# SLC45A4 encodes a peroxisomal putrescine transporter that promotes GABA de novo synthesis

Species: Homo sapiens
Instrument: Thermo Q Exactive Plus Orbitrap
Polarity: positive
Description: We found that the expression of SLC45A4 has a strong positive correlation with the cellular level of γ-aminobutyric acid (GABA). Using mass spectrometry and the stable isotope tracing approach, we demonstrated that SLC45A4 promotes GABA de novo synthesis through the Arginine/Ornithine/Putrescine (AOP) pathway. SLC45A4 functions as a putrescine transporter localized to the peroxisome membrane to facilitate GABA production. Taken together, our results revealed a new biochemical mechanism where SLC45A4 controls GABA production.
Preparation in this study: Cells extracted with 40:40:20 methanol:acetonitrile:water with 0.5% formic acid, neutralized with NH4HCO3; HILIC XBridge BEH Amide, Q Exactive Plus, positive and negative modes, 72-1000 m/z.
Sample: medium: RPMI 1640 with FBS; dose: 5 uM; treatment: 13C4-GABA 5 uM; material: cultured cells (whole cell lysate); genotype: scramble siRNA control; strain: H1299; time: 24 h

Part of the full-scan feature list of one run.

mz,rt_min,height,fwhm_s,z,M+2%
527.489,6.60,2.2e6,9,1,-
948.981,6.60,1.8e6,9,-,-
691.494,6.60,1.3e6,7,2,-
825.977,6.60,1.3e6,9,1,-
895.999,6.60,9.6e5,6,-,-
601.982,6.60,9.3e5,5,-,-
829.002,6.60,9.2e5,8,1,-
724.986,6.60,6.7e5,6,-,-
843.518,6.60,5.9e5,5,-,-
814.999,6.60,4.4e5,3,-,-
736.967,6.60,4.1e5,8,-,-
847.991,6.60,3.7e5,6,-,-
852.962,6.60,3.5e5,9,-,-
818.970,6.60,3.4e5,4,-,-
434.007,6.61,1.1e7,10,1,-
650.493,6.61,1.5e6,8,2,-
679.514,6.61,9.7e5,6,1,-
560.981,6.61,9.6e5,9,-,-
937.001,6.61,7.3e5,7,1,-
896.501,6.61,5.1e5,5,-,-
978.001,6.61,5.1e5,6,1,-
104.992,6.61,3.2e8,15,1,-
743.974,6.61,2.2e6,10,-,-
609.491,6.61,1.7e6,9,-,-
165.013,6.61,1.1e6,14,-,-
228.021,6.61,8.3e5,13,-,-
744.476,6.61,7.2e5,9,-,-
761.517,6.61,6.3e5,7,-,-
606.955,6.61,5.9e5,11,-,-
773.999,6.61,3.8e5,5,-,-
949.482,6.61,3.4e5,8,-,-
376.966,6.61,3.2e5,14,-,-
187.998,6.62,1.4e7,13,-,-
90.977,6.62,4.2e6,14,-,-
556.008,6.62,7.8e5,6,-,-
301.141,6.62,6.0e5,16,-,-
486.487,6.62,4.3e5,6,-,-
836.009,6.62,3.3e5,5,-,-
620.970,6.62,8.8e6,13,-,-
720.013,6.62,2.3e6,6,-,-
390.993,6.62,7.6e5,15,-,-
457.968,6.62,7.0e5,15,-,-
147.022,6.62,6.4e5,13,-,-
683.984,6.62,6.2e5,9,2,-
785.477,6.62,5.9e5,9,-,-
524.952,6.62,5.9e5,13,-,-
732.998,6.62,4.5e5,5,-,-
754.006,6.62,4.5e5,5,-,-
539.971,6.63,1.3e6,13,-,-
826.478,6.63,6.1e5,9,-,-
240.967,6.63,4.5e5,10,-,-
561.483,6.63,3.1e5,7,-,-
744.977,6.63,3.9e5,4,-,-
662.474,6.64,8.3e5,9,2,-
538.968,6.65,1.1e7,13,-,-
497.966,6.65,2.5e6,13,-,-
703.474,6.65,7.3e5,10,-,-
598.988,6.65,7.1e5,12,1,-
517.990,6.65,6.7e5,13,-,-
770.960,6.65,4.7e5,10,-,-
572.962,6.65,4.3e5,11,-,-
756.457,6.65,3.3e5,5,-,-
785.979,6.65,8.6e5,11,1,-
621.472,6.65,7.7e5,12,-,-
360.946,6.65,5.6e5,16,-,-
672.995,6.65,4.3e5,15,-,-
613.963,6.65,3.6e5,12,-,-
527.975,6.65,3.5e5,5,-,-
456.965,6.66,6.3e6,15,-,-
622.975,6.66,3.7e5,12,-,-
579.969,6.66,3.1e6,12,-,-
673.952,6.66,1.2e6,13,-,-
755.955,6.66,8.3e5,8,-,-
796.956,6.66,7.9e5,12,1,-
578.960,6.66,4.7e5,8,-,-
931.940,6.66,3.7e5,6,-,-
605.981,6.66,3.2e5,3,-,-
270.977,6.67,2.1e6,17,-,-
714.954,6.67,1.0e6,9,-,-
786.953,6.67,6.4e5,14,-,-
919.961,6.67,4.6e5,10,-,-
146.165,6.67,1.8e6,9,-,-
632.951,6.67,1.3e6,9,-,-
591.950,6.67,1.1e6,8,1,-
590.993,6.67,7.6e5,16,1,-
493.012,6.67,6.4e5,18,-,-
144.984,6.67,5.3e5,17,-,-
654.964,6.67,4.3e5,7,-,-
715.455,6.67,4.0e5,8,-,-
960.961,6.67,3.9e5,9,-,-
564.980,6.67,3.7e5,7,-,-
228.991,6.67,3.3e5,12,-,-
292.959,6.68,2.1e7,17,1,-
374.962,6.68,1.3e7,16,1,-
509.947,6.68,1.2e6,7,-,-
498.467,6.68,6.4e5,12,-,-
674.455,6.68,4.1e5,8,-,-
508.990,6.68,1.1e6,18,-,-
539.469,6.68,9.8e5,11,-,-
685.933,6.68,5.9e5,7,-,-
